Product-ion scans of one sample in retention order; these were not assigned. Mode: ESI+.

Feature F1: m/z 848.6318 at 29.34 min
BEGIN PEAKS
636.382 : 100.00
635.391 : 59.42
433.347 : 27.88
516.359 : 27.47
798.545 : 27.47
307.271 : 22.55
499.210 : 22.55
637.498 : 21.31
637.393 : 20.50
739.451 : 20.08
391.184 : 19.68
531.563 : 19.26
833.565 : 18.85
107.086 : 18.44
110.053 : 18.44
294.287 : 18.44
365.223 : 18.44
96.039 : 17.63
109.024 : 17.63
378.327 : 16.81
383.301 : 16.81
393.194 : 16.39
117.088 : 15.98
291.284 : 15.98
580.057 : 15.98
592.364 : 15.98
89.055 : 15.58
635.587 : 15.58
END PEAKS

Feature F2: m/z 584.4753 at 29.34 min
BEGIN PEAKS
291.231 : 100.00
311.186 : 97.95
571.429 : 44.65
385.241 : 35.96
437.332 : 30.98
331.260 : 30.32
582.543 : 20.53
293.173 : 18.85
283.267 : 15.60
107.047 : 14.65
567.452 : 13.81
584.480 : 13.56
287.237 : 13.44
495.371 : 11.71
105.071 : 10.74
349.278 : 10.08
335.262 : 9.60
119.084 : 9.12
369.225 : 8.94
261.214 : 8.64
355.220 : 8.40
513.381 : 8.28
255.223 : 8.16
147.080 : 7.08
133.085 : 6.84
424.470 : 6.24
305.257 : 6.12
455.343 : 5.88
END PEAKS

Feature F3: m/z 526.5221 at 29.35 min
BEGIN PEAKS
526.518 : 100.00
283.265 : 10.14
327.197 : 3.73
284.272 : 1.85
357.156 : 1.62
328.223 : 1.58
133.087 : 1.51
508.484 : 1.49
270.274 : 1.47
524.598 : 1.29
523.590 : 1.19
524.393 : 1.14
102.092 : 0.94
311.191 : 0.86
498.760 : 0.85
270.102 : 0.83
371.228 : 0.83
97.058 : 0.80
359.249 : 0.80
121.062 : 0.77
130.041 : 0.77
282.221 : 0.77
291.348 : 0.77
407.220 : 0.77
339.300 : 0.75
489.308 : 0.75
100.080 : 0.71
273.074 : 0.71
END PEAKS

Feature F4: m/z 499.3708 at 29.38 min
BEGIN PEAKS
305.242 : 100.00
291.230 : 92.87
133.085 : 73.73
285.276 : 44.46
309.193 : 41.82
267.166 : 32.57
353.217 : 28.27
292.227 : 28.10
459.275 : 24.79
117.084 : 24.29
329.311 : 22.49
109.098 : 22.31
261.225 : 22.14
484.360 : 22.14
349.267 : 21.98
483.355 : 21.33
89.059 : 20.50
283.167 : 19.34
391.352 : 18.35
479.381 : 18.18
327.199 : 17.85
441.264 : 17.52
121.064 : 17.03
107.051 : 16.70
435.365 : 16.20
301.258 : 15.21
105.075 : 15.04
306.248 : 15.04
END PEAKS

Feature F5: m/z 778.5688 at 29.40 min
BEGIN PEAKS
778.564 : 100.00
569.401 : 19.37
570.417 : 12.02
762.569 : 10.37
761.548 : 8.65
443.259 : 6.70
627.438 : 6.35
291.246 : 5.87
335.245 : 4.22
305.240 : 3.92
423.319 : 3.85
511.365 : 3.61
424.315 : 2.85
425.313 : 2.58
292.250 : 2.51
131.067 : 2.44
444.252 : 2.44
119.077 : 2.40
628.446 : 2.37
299.187 : 2.33
336.244 : 2.33
261.214 : 2.23
133.084 : 2.13
309.193 : 2.13
463.351 : 2.13
483.367 : 2.06
151.144 : 2.03
313.252 : 1.92
END PEAKS

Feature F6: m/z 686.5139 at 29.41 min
BEGIN PEAKS
686.514 : 100.00
357.147 : 73.05
473.262 : 39.50
358.144 : 16.96
273.238 : 16.50
103.039 : 11.24
669.518 : 10.70
474.261 : 9.37
398.169 : 9.04
279.166 : 7.05
379.316 : 6.55
335.162 : 5.60
420.339 : 5.55
419.348 : 5.51
376.195 : 4.73
327.209 : 4.60
684.593 : 4.52
547.478 : 4.44
673.469 : 4.19
359.162 : 4.15
295.173 : 4.10
373.125 : 4.02
335.254 : 3.73
259.166 : 3.69
323.170 : 3.65
337.205 : 3.52
105.067 : 3.23
539.399 : 3.07
END PEAKS

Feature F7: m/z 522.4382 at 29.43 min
BEGIN PEAKS
288.087 : 100.00
270.076 : 60.25
520.184 : 57.08
344.071 : 22.05
330.131 : 21.75
145.126 : 19.98
404.131 : 14.43
130.156 : 11.10
146.125 : 9.08
300.083 : 7.21
345.066 : 6.87
289.090 : 6.29
386.124 : 5.89
331.134 : 5.55
446.193 : 5.25
106.062 : 4.96
327.198 : 4.22
503.295 : 4.07
416.135 : 3.98
382.270 : 3.73
507.443 : 3.73
374.130 : 3.63
176.092 : 3.44
282.073 : 3.39
109.096 : 3.24
357.144 : 3.09
END PEAKS

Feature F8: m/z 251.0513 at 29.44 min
BEGIN PEAKS
152.065 : 100.00
130.043 : 93.81
145.065 : 92.60
113.018 : 86.41
95.048 : 60.49
153.067 : 49.37
114.011 : 45.67
152.125 : 43.21
241.174 : 41.97
154.073 : 37.04
240.994 : 11.11
END PEAKS

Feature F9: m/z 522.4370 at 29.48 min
BEGIN PEAKS
145.123 : 100.00
288.087 : 68.26
270.076 : 47.49
520.173 : 40.72
404.133 : 21.61
330.130 : 18.93
289.088 : 12.92
300.081 : 11.85
270.283 : 9.93
176.097 : 9.06
344.068 : 8.07
146.129 : 7.95
312.121 : 7.57
446.176 : 6.58
130.160 : 5.90
382.270 : 5.90
289.253 : 5.83
374.142 : 5.83
271.084 : 5.59
416.114 : 4.72
133.079 : 4.66
362.209 : 4.22
386.146 : 4.10
107.073 : 3.97
331.132 : 3.85
505.416 : 3.66
519.323 : 3.60
290.086 : 3.54
END PEAKS

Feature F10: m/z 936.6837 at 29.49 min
BEGIN PEAKS
118.089 : 100.00
107.091 : 89.55
921.613 : 83.59
119.083 : 80.62
329.295 : 79.10
97.023 : 76.12
376.096 : 74.61
921.769 : 71.63
922.697 : 71.63
382.363 : 70.17
815.485 : 67.19
310.197 : 65.67
717.452 : 62.70
423.282 : 61.18
464.306 : 61.18
628.466 : 59.72
851.472 : 59.72
335.208 : 56.74
592.344 : 56.74
311.289 : 55.22
457.329 : 55.22
619.457 : 55.22
314.029 : 53.71
471.300 : 53.71
133.084 : 50.73
548.324 : 50.73
567.526 : 50.73
872.613 : 49.24
END PEAKS

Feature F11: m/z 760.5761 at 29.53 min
BEGIN PEAKS
760.579 : 100.00
547.333 : 24.54
548.335 : 8.17
184.079 : 2.93
124.998 : 2.90
743.539 : 1.56
133.080 : 1.24
758.547 : 1.20
371.236 : 1.19
370.270 : 1.13
373.231 : 1.10
104.106 : 0.93
372.260 : 0.84
503.286 : 0.80
429.302 : 0.77
744.557 : 0.77
549.334 : 0.76
END PEAKS

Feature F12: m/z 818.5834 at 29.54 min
BEGIN PEAKS
818.590 : 100.00
117.090 : 26.25
103.038 : 19.52
401.324 : 19.36
613.437 : 17.11
104.046 : 15.20
802.565 : 14.72
284.014 : 13.92
431.269 : 13.12
110.063 : 12.81
801.538 : 12.48
307.256 : 12.32
309.180 : 11.04
278.697 : 10.40
316.110 : 10.24
805.568 : 10.08
279.136 : 9.12
297.201 : 8.80
430.273 : 8.80
365.302 : 8.48
95.083 : 8.00
149.131 : 7.68
337.278 : 7.68
429.282 : 7.36
93.055 : 7.20
113.029 : 7.20
275.141 : 7.20
292.229 : 7.04
END PEAKS

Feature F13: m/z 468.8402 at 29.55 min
BEGIN PEAKS
466.533 : 100.00
466.344 : 30.57
346.245 : 21.03
103.063 : 20.24
105.056 : 20.24
361.323 : 20.24
347.285 : 19.04
339.279 : 17.46
431.312 : 17.07
281.173 : 16.66
265.187 : 16.27
323.201 : 16.27
279.221 : 15.87
284.159 : 15.87
409.423 : 15.87
413.420 : 15.87
451.365 : 15.87
321.258 : 15.08
424.438 : 15.08
466.666 : 15.08
270.122 : 14.69
283.162 : 14.69
407.314 : 14.69
436.198 : 14.69
293.183 : 14.28
406.344 : 14.28
300.121 : 13.89
338.235 : 13.89
END PEAKS

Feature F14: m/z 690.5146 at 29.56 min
BEGIN PEAKS
690.514 : 100.00
551.505 : 57.37
673.485 : 24.55
552.505 : 23.51
539.390 : 13.55
307.255 : 13.39
481.348 : 13.23
482.358 : 10.76
688.510 : 10.56
674.491 : 10.48
337.200 : 9.25
335.246 : 8.97
121.064 : 8.49
335.157 : 8.25
540.393 : 7.85
305.249 : 6.98
355.209 : 6.57
336.257 : 6.41
291.238 : 5.94
499.342 : 5.54
287.222 : 5.14
357.135 : 5.02
117.087 : 4.94
313.206 : 4.90
597.422 : 4.74
338.203 : 4.39
687.537 : 4.30
109.096 : 4.26
END PEAKS

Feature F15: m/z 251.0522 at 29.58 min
BEGIN PEAKS
95.045 : 100.00
107.083 : 67.27
106.070 : 42.48
96.048 : 38.93
131.040 : 38.06
233.109 : 37.18
171.125 : 30.09
152.059 : 27.43
130.866 : 14.16
159.920 : 7.08
END PEAKS

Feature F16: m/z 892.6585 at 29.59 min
BEGIN PEAKS
877.633 : 100.00
270.029 : 95.85
89.056 : 66.65
309.189 : 64.60
746.515 : 53.12
601.810 : 52.10
506.245 : 50.00
542.326 : 48.95
394.793 : 47.92
491.357 : 47.92
608.761 : 47.92
809.463 : 47.92
311.219 : 45.83
421.247 : 45.83
133.075 : 44.80
135.109 : 44.80
741.557 : 44.80
430.657 : 43.75
413.268 : 42.70
441.285 : 42.70
271.033 : 41.67
540.711 : 41.67
879.624 : 40.62
330.311 : 38.55
469.352 : 38.55
286.337 : 37.50
543.406 : 37.50
707.252 : 37.50
END PEAKS

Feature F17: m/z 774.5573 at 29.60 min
BEGIN PEAKS
774.556 : 100.00
103.036 : 21.19
757.527 : 10.99
569.400 : 7.48
758.530 : 5.85
759.531 : 4.20
761.550 : 4.12
104.036 : 2.35
285.277 : 2.22
385.207 : 2.10
335.265 : 2.04
367.211 : 1.90
562.340 : 1.86
443.268 : 1.77
309.187 : 1.75
289.254 : 1.73
505.407 : 1.73
323.165 : 1.71
415.248 : 1.65
279.151 : 1.47
561.315 : 1.45
721.498 : 1.43
387.247 : 1.39
307.273 : 1.35
317.249 : 1.35
117.088 : 1.31
291.242 : 1.28
741.403 : 1.28
END PEAKS

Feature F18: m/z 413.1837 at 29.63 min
BEGIN PEAKS
413.185 : 100.00
273.031 : 83.50
314.060 : 14.75
341.281 : 13.37
276.225 : 8.97
359.303 : 8.70
121.102 : 7.51
315.048 : 7.23
107.079 : 6.77
396.278 : 6.23
360.307 : 5.68
272.169 : 5.22
258.220 : 5.13
361.080 : 5.04
117.072 : 4.58
274.015 : 4.49
271.139 : 4.39
368.254 : 4.39
271.200 : 4.30
333.196 : 4.21
377.306 : 4.21
356.291 : 4.03
395.424 : 4.03
105.089 : 3.94
342.289 : 3.94
395.306 : 3.85
411.280 : 3.85
91.054 : 3.66
END PEAKS

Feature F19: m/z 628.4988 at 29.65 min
BEGIN PEAKS
415.254 : 100.00
628.499 : 46.66
416.259 : 17.79
626.563 : 13.51
355.212 : 7.17
417.265 : 5.76
575.398 : 3.88
611.461 : 3.49
119.082 : 3.42
END PEAKS

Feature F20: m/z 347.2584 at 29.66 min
BEGIN PEAKS
313.274 : 100.00
315.231 : 76.37
314.279 : 19.09
316.240 : 16.92
109.099 : 10.45
95.081 : 9.64
125.130 : 8.15
347.255 : 5.54
91.048 : 5.47
331.288 : 4.23
257.241 : 3.23
258.252 : 3.23
107.073 : 3.17
128.062 : 3.11
143.097 : 3.05
END PEAKS

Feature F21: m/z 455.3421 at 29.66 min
BEGIN PEAKS
413.182 : 100.00
273.028 : 47.49
414.190 : 32.81
305.250 : 23.38
274.029 : 8.61
453.313 : 7.07
301.241 : 5.54
416.183 : 5.32
315.180 : 5.01
271.148 : 4.97
314.047 : 4.70
105.072 : 3.87
91.056 : 3.69
397.248 : 3.56
END PEAKS

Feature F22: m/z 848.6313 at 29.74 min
BEGIN PEAKS
848.634 : 100.00
832.603 : 60.01
133.085 : 23.74
373.185 : 21.68
833.606 : 17.97
831.596 : 13.67
834.610 : 8.39
438.286 : 6.92
286.280 : 6.70
329.296 : 5.83
353.217 : 5.61
285.268 : 4.25
461.375 : 4.03
713.448 : 3.65
374.336 : 3.54
441.278 : 3.43
111.122 : 3.21
265.164 : 3.16
330.312 : 3.11
744.554 : 3.11
323.197 : 3.00
845.872 : 2.94
258.010 : 2.83
397.236 : 2.83
286.017 : 2.72
442.262 : 2.72
443.235 : 2.72
113.057 : 2.61
END PEAKS

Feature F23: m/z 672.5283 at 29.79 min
BEGIN PEAKS
459.279 : 100.00
672.530 : 79.93
460.282 : 26.17
655.500 : 9.20
283.264 : 5.73
669.434 : 5.16
461.275 : 4.83
357.152 : 4.65
670.438 : 4.27
284.296 : 3.39
END PEAKS

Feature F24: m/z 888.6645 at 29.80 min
BEGIN PEAKS
873.631 : 100.00
437.326 : 88.28
875.680 : 74.46
309.289 : 63.82
322.727 : 58.50
773.216 : 56.40
671.271 : 55.32
459.237 : 54.25
501.520 : 54.25
302.084 : 53.17
702.325 : 46.80
350.248 : 45.75
424.320 : 45.75
429.317 : 45.75
581.999 : 45.75
482.459 : 43.63
191.063 : 40.43
359.117 : 40.43
374.279 : 40.43
396.365 : 39.36
573.124 : 39.36
812.704 : 39.36
500.511 : 37.23
871.536 : 37.23
332.246 : 36.18
855.445 : 35.11
674.481 : 32.98
780.569 : 32.98
END PEAKS

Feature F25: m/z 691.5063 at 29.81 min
BEGIN PEAKS
691.503 : 100.00
481.352 : 77.67
673.487 : 56.76
355.209 : 39.51
551.506 : 36.80
335.258 : 34.24
539.392 : 31.09
674.487 : 21.48
482.356 : 21.35
269.172 : 20.58
337.204 : 18.59
633.455 : 18.00
331.264 : 14.97
291.230 : 13.14
552.502 : 12.54
305.242 : 11.93
121.066 : 11.54
356.216 : 11.51
540.400 : 10.02
336.263 : 9.86
483.356 : 9.63
107.082 : 7.44
675.490 : 6.61
293.175 : 6.25
119.063 : 5.91
399.235 : 5.91
413.239 : 5.86
634.457 : 5.60
END PEAKS

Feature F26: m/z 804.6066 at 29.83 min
BEGIN PEAKS
804.604 : 100.00
788.580 : 23.74
787.583 : 15.62
789.583 : 6.37
414.188 : 4.97
413.182 : 4.28
418.153 : 3.39
353.218 : 2.40
329.305 : 2.34
276.231 : 2.15
133.084 : 1.97
302.100 : 1.61
415.193 : 1.59
285.276 : 1.49
117.099 : 1.40
265.167 : 1.37
592.361 : 1.23
800.022 : 1.17
790.567 : 1.16
309.191 : 1.15
416.318 : 1.11
801.503 : 1.10
286.278 : 1.01
801.166 : 0.99
416.191 : 0.93
397.235 : 0.91
327.202 : 0.88
112.118 : 0.86
END PEAKS

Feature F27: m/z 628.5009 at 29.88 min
BEGIN PEAKS
415.255 : 100.00
628.499 : 51.46
416.257 : 23.40
283.263 : 8.83
611.473 : 4.87
417.264 : 4.62
327.204 : 4.52
371.229 : 3.54
309.188 : 3.01
END PEAKS

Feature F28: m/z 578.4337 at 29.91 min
BEGIN PEAKS
478.139 : 100.00
479.140 : 84.07
117.089 : 70.57
360.137 : 67.04
487.270 : 58.28
296.108 : 50.76
396.229 : 48.50
291.221 : 37.21
349.254 : 31.59
387.163 : 28.32
388.156 : 25.07
403.169 : 23.93
523.367 : 21.06
311.128 : 20.93
532.267 : 20.93
407.302 : 19.80
465.327 : 19.80
482.369 : 17.55
488.274 : 17.55
575.347 : 16.92
389.165 : 15.92
542.362 : 14.66
340.158 : 14.41
464.139 : 14.29
375.162 : 12.41
493.176 : 12.41
282.274 : 11.53
115.078 : 11.41
END PEAKS

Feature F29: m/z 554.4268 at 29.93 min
BEGIN PEAKS
537.405 : 100.00
103.038 : 97.71
341.187 : 93.57
285.279 : 69.54
329.301 : 67.85
538.394 : 40.52
295.173 : 37.93
313.184 : 35.91
552.608 : 34.25
372.278 : 18.51
342.180 : 13.26
330.317 : 12.25
296.181 : 11.51
551.605 : 11.14
520.568 : 10.87
314.185 : 10.59
539.406 : 10.13
107.092 : 9.48
117.093 : 9.21
371.227 : 8.75
147.057 : 8.56
270.308 : 8.47
373.328 : 8.19
505.314 : 8.01
104.053 : 7.83
451.354 : 7.83
286.286 : 7.64
361.312 : 7.00
END PEAKS

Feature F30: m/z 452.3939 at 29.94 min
BEGIN PEAKS
301.272 : 100.00
413.184 : 95.46
435.372 : 41.16
359.307 : 21.17
302.272 : 15.73
414.186 : 15.73
273.028 : 15.48
133.086 : 13.89
436.368 : 13.81
103.076 : 9.45
117.087 : 7.62
452.391 : 6.78
450.349 : 6.61
319.281 : 6.52
337.286 : 6.45
377.328 : 4.85
141.150 : 4.52
267.185 : 4.52
329.305 : 4.52
414.018 : 4.52
113.133 : 4.43
106.068 : 4.35
433.227 : 4.35
145.105 : 4.27
314.053 : 4.27
97.100 : 4.10
149.130 : 4.10
403.129 : 4.10
END PEAKS

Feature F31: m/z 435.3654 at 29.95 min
BEGIN PEAKS
251.045 : 100.00
278.235 : 43.92
352.310 : 41.04
365.312 : 38.72
417.343 : 34.11
127.130 : 33.52
355.145 : 33.52
366.331 : 32.37
360.146 : 30.64
433.249 : 30.05
283.218 : 29.47
398.299 : 29.47
102.123 : 27.17
118.067 : 26.00
295.215 : 24.85
149.042 : 23.69
321.217 : 23.69
323.236 : 23.69
373.265 : 23.69
403.354 : 23.69
111.078 : 23.12
130.038 : 23.12
133.061 : 22.55
91.048 : 21.96
93.066 : 21.96
101.063 : 21.96
87.045 : 20.81
350.077 : 19.65
END PEAKS

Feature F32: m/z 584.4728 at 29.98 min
BEGIN PEAKS
371.228 : 100.00
584.471 : 21.96
372.232 : 18.10
327.202 : 4.93
567.453 : 3.96
133.086 : 3.17
END PEAKS

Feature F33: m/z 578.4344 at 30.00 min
BEGIN PEAKS
349.259 : 100.00
117.089 : 94.97
407.300 : 77.78
291.220 : 72.90
465.344 : 34.45
425.311 : 26.10
350.257 : 24.41
115.075 : 22.57
118.092 : 19.40
367.257 : 19.23
563.353 : 18.73
505.323 : 17.90
346.216 : 17.55
309.233 : 17.22
292.209 : 16.05
523.385 : 15.88
360.131 : 14.88
487.279 : 14.88
478.131 : 14.21
289.219 : 13.55
262.208 : 13.21
313.183 : 13.05
545.368 : 12.54
255.172 : 12.04
389.271 : 12.04
541.400 : 12.04
368.273 : 11.54
331.206 : 11.04
END PEAKS

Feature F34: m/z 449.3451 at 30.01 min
BEGIN PEAKS
301.276 : 100.00
435.372 : 74.76
359.322 : 52.54
447.324 : 42.31
117.084 : 29.00
387.321 : 19.12
318.023 : 18.09
149.046 : 17.75
292.181 : 17.41
276.110 : 17.07
82.022 : 16.38
315.285 : 16.38
349.246 : 16.38
378.179 : 16.38
239.162 : 15.70
433.201 : 15.01
434.313 : 15.01
106.035 : 14.67
119.083 : 14.33
141.115 : 14.33
395.307 : 14.33
151.101 : 13.99
291.179 : 13.65
410.281 : 12.96
343.290 : 12.62
349.152 : 12.62
133.086 : 12.29
279.190 : 11.94
END PEAKS

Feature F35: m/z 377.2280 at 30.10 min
BEGIN PEAKS
156.138 : 100.00
343.288 : 22.64
375.242 : 16.13
100.071 : 14.23
103.060 : 13.04
341.261 : 9.61
131.088 : 9.09
266.258 : 8.75
359.288 : 8.40
299.210 : 8.06
109.104 : 7.89
322.163 : 7.55
107.081 : 7.37
157.136 : 7.37
101.068 : 7.20
175.134 : 6.69
332.286 : 6.69
337.291 : 6.69
358.196 : 6.69
111.077 : 6.00
344.368 : 6.00
91.050 : 5.66
360.154 : 5.66
260.191 : 5.49
133.105 : 5.32
270.037 : 5.32
286.099 : 4.63
345.317 : 4.63
END PEAKS

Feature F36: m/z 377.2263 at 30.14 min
BEGIN PEAKS
156.139 : 100.00
337.252 : 41.06
270.026 : 35.77
361.320 : 33.33
299.220 : 30.49
100.068 : 24.79
333.222 : 24.39
288.172 : 21.14
327.209 : 18.70
94.064 : 18.30
278.166 : 18.30
335.153 : 17.48
97.093 : 17.08
341.241 : 17.08
111.077 : 16.66
108.035 : 16.26
109.110 : 15.86
325.287 : 15.86
318.290 : 15.44
285.294 : 15.04
315.200 : 14.64
375.332 : 14.64
335.248 : 12.60
359.258 : 11.38
157.107 : 10.97
338.262 : 10.57
340.294 : 10.57
363.324 : 10.57
END PEAKS

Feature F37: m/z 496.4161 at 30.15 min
BEGIN PEAKS
494.565 : 100.00
283.176 : 9.48
270.315 : 3.65
END PEAKS

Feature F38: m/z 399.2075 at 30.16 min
BEGIN PEAKS
399.212 : 100.00
295.224 : 36.94
357.148 : 32.13
277.221 : 16.37
365.299 : 16.19
109.093 : 7.31
273.212 : 6.15
116.066 : 5.78
105.070 : 5.11
283.222 : 4.81
291.202 : 4.75
358.166 : 4.75
121.127 : 4.57
359.144 : 4.57
397.383 : 4.38
363.329 : 4.32
113.091 : 4.02
397.148 : 4.02
97.070 : 3.65
380.086 : 3.65
299.159 : 3.59
271.196 : 3.41
265.208 : 3.23
146.103 : 3.16
309.276 : 2.98
130.036 : 2.92
327.306 : 2.86
275.266 : 2.74
END PEAKS

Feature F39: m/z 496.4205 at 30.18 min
BEGIN PEAKS
494.565 : 100.00
283.174 : 8.63
270.317 : 3.20
END PEAKS

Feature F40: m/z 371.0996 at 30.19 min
BEGIN PEAKS
106.085 : 100.00
369.290 : 93.26
311.296 : 71.68
369.413 : 63.57
355.068 : 38.28
335.284 : 24.13
285.063 : 23.44
368.433 : 22.05
101.056 : 20.65
324.323 : 19.49
356.071 : 18.57
310.310 : 16.00
281.231 : 15.08
354.314 : 14.15
107.076 : 13.68
263.230 : 13.68
286.030 : 13.45
369.033 : 12.99
305.291 : 12.52
109.097 : 12.30
279.139 : 11.83
121.108 : 10.44
329.227 : 10.21
267.987 : 9.52
352.317 : 9.28
353.057 : 9.28
236.001 : 9.05
310.009 : 9.05
END PEAKS

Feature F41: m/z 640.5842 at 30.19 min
BEGIN PEAKS
640.583 : 100.00
283.263 : 58.40
284.266 : 12.78
311.294 : 9.06
625.482 : 6.51
309.278 : 6.35
301.274 : 5.32
262.190 : 3.36
270.029 : 3.20
130.045 : 3.01
623.512 : 2.88
133.087 : 2.60
285.270 : 2.52
256.237 : 2.36
291.218 : 2.31
310.265 : 2.28
101.054 : 2.03
397.249 : 2.03
411.313 : 2.03
312.309 : 1.93
282.266 : 1.82
427.274 : 1.82
637.444 : 1.79
302.286 : 1.76
588.405 : 1.76
END PEAKS

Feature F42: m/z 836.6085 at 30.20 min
BEGIN PEAKS
836.606 : 100.00
628.467 : 35.16
431.184 : 30.20
453.313 : 30.20
383.304 : 25.24
467.369 : 24.76
347.245 : 24.26
508.686 : 24.26
820.606 : 24.26
741.681 : 23.77
359.267 : 23.27
115.073 : 22.28
409.312 : 22.28
288.201 : 21.78
121.062 : 21.29
421.206 : 21.29
452.148 : 21.29
107.068 : 20.79
145.133 : 20.79
109.071 : 20.30
307.260 : 20.30
515.459 : 20.30
310.210 : 19.80
335.247 : 19.80
534.369 : 19.80
615.460 : 19.80
309.304 : 19.31
310.064 : 19.31
END PEAKS

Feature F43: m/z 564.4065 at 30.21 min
BEGIN PEAKS
283.262 : 100.00
284.274 : 12.28
298.351 : 11.01
95.085 : 5.87
547.330 : 5.45
562.510 : 5.29
299.332 : 4.76
529.334 : 4.45
312.323 : 3.92
562.161 : 3.92
397.230 : 3.86
355.066 : 3.55
426.209 : 3.34
251.172 : 3.12
277.162 : 3.02
END PEAKS

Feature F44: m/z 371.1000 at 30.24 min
BEGIN PEAKS
106.090 : 100.00
369.401 : 56.05
311.296 : 45.95
355.072 : 36.77
285.012 : 28.10
354.319 : 15.49
325.336 : 13.70
95.082 : 12.98
101.062 : 12.07
268.969 : 11.89
283.264 : 11.17
356.062 : 10.99
283.133 : 10.45
368.441 : 10.45
351.131 : 9.73
329.182 : 9.01
341.127 : 9.01
222.022 : 8.65
352.300 : 8.65
355.306 : 8.47
225.041 : 7.93
324.337 : 7.93
264.243 : 7.75
180.792 : 7.57
137.134 : 7.21
312.297 : 7.03
91.047 : 6.67
98.057 : 6.49
END PEAKS

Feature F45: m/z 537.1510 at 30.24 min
BEGIN PEAKS
355.065 : 100.00
327.206 : 92.48
356.069 : 50.10
371.102 : 41.33
373.098 : 28.81
309.185 : 21.92
522.520 : 20.46
535.537 : 19.20
268.295 : 17.75
299.062 : 17.75
534.424 : 16.28
268.985 : 15.23
296.333 : 15.23
489.084 : 15.03
283.188 : 14.40
535.326 : 13.99
113.056 : 12.73
505.399 : 12.52
374.092 : 11.90
285.008 : 11.69
121.098 : 11.07
371.224 : 11.07
386.139 : 10.44
403.250 : 10.44
266.088 : 10.02
323.267 : 10.02
476.344 : 10.02
297.283 : 9.81
END PEAKS

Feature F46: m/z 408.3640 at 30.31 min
BEGIN PEAKS
251.047 : 100.00
315.286 : 95.56
391.348 : 95.56
131.105 : 34.81
392.349 : 26.51
153.074 : 24.30
316.303 : 21.00
333.290 : 19.89
390.281 : 17.41
389.372 : 15.75
107.124 : 14.64
335.295 : 14.37
152.058 : 13.54
151.096 : 12.71
311.232 : 12.71
95.075 : 11.88
293.268 : 11.88
111.082 : 11.60
133.086 : 11.60
267.153 : 11.60
355.290 : 11.60
286.303 : 11.33
99.124 : 11.05
268.216 : 10.22
348.292 : 10.22
111.125 : 9.39
252.032 : 9.39
373.325 : 9.12
END PEAKS

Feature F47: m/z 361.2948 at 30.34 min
BEGIN PEAKS
361.299 : 100.00
318.119 : 58.01
105.060 : 45.68
341.346 : 37.65
106.059 : 32.71
116.073 : 32.10
359.168 : 26.54
359.236 : 26.54
344.272 : 25.93
117.125 : 24.69
92.045 : 23.46
292.163 : 23.46
346.133 : 23.46
94.054 : 22.84
229.271 : 22.84
275.168 : 20.98
119.092 : 19.75
279.247 : 19.75
302.077 : 18.52
327.219 : 18.52
342.228 : 17.90
126.050 : 17.29
341.146 : 17.29
279.094 : 16.66
288.266 : 14.82
301.733 : 12.96
341.857 : 12.96
239.726 : 11.73
END PEAKS

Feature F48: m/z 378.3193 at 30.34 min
BEGIN PEAKS
275.263 : 100.00
107.068 : 67.43
335.248 : 60.01
87.033 : 54.83
361.306 : 52.59
376.266 : 48.88
319.273 : 45.19
323.162 : 44.43
108.073 : 43.70
281.151 : 41.48
116.066 : 39.99
195.121 : 38.53
88.045 : 34.08
360.281 : 34.08
358.334 : 32.59
154.137 : 31.86
156.132 : 31.86
321.162 : 31.86
319.358 : 31.10
334.389 : 31.10
341.153 : 31.10
111.113 : 30.37
105.067 : 29.64
264.144 : 29.64
367.180 : 29.64
119.069 : 27.42
320.281 : 26.66
137.093 : 25.93
END PEAKS

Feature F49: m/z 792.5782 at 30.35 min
BEGIN PEAKS
792.587 : 100.00
307.262 : 57.81
775.553 : 21.09
525.376 : 20.35
409.331 : 19.85
776.575 : 19.35
291.229 : 15.10
583.407 : 14.73
308.265 : 13.85
338.097 : 12.48
287.233 : 10.74
119.081 : 10.61
107.042 : 9.99
331.257 : 9.36
131.072 : 8.99
425.294 : 8.99
135.110 : 8.49
584.440 : 8.49
333.275 : 7.87
483.332 : 7.49
121.053 : 7.37
543.385 : 7.37
273.213 : 7.12
552.501 : 6.37
310.284 : 6.12
328.102 : 6.12
417.204 : 6.12
447.219 : 6.12
END PEAKS

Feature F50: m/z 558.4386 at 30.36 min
BEGIN PEAKS
555.557 : 100.00
556.549 : 51.66
291.238 : 48.58
541.400 : 40.77
349.275 : 27.64
542.415 : 20.08
373.104 : 16.05
117.089 : 11.07
107.084 : 10.99
325.198 : 10.30
520.574 : 9.95
119.052 : 9.19
356.068 : 8.93
267.147 : 8.50
288.266 : 8.24
306.250 : 8.15
345.275 : 8.15
540.394 : 7.73
555.768 : 7.47
287.242 : 7.21
95.084 : 6.87
521.579 : 6.87
423.309 : 6.78
102.090 : 6.70
147.085 : 6.61
295.233 : 6.61
301.050 : 6.52
371.222 : 6.52
END PEAKS

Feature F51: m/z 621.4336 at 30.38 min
BEGIN PEAKS
309.279 : 100.00
310.281 : 18.02
505.326 : 11.43
621.436 : 7.09
109.098 : 5.52
311.298 : 5.02
441.344 : 4.48
265.259 : 3.87
546.338 : 3.55
311.210 : 3.51
619.478 : 3.51
121.103 : 3.44
347.246 : 3.26
335.305 : 3.23
END PEAKS

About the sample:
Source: Bacillus tequilensis
MS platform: micrOTOF-Q II
Study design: Marine bacteria isolated from Brazilian waters were grown in A1 liquid medium and extracted with ethyl acetate. The design compares different isolates against a medium-only control.
Preparation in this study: Cultivation in A1 liquid medium, ethyl acetate extraction, LC-MS on micrOTOF-Q II.
Run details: material: bacterial culture extract; extract: ethyl acetate; method: micrOTOF-Q II; strain: BRB-191; medium: A1 liquid medium
Title: Marine Bacteria from Sao / Brazil
MassIVE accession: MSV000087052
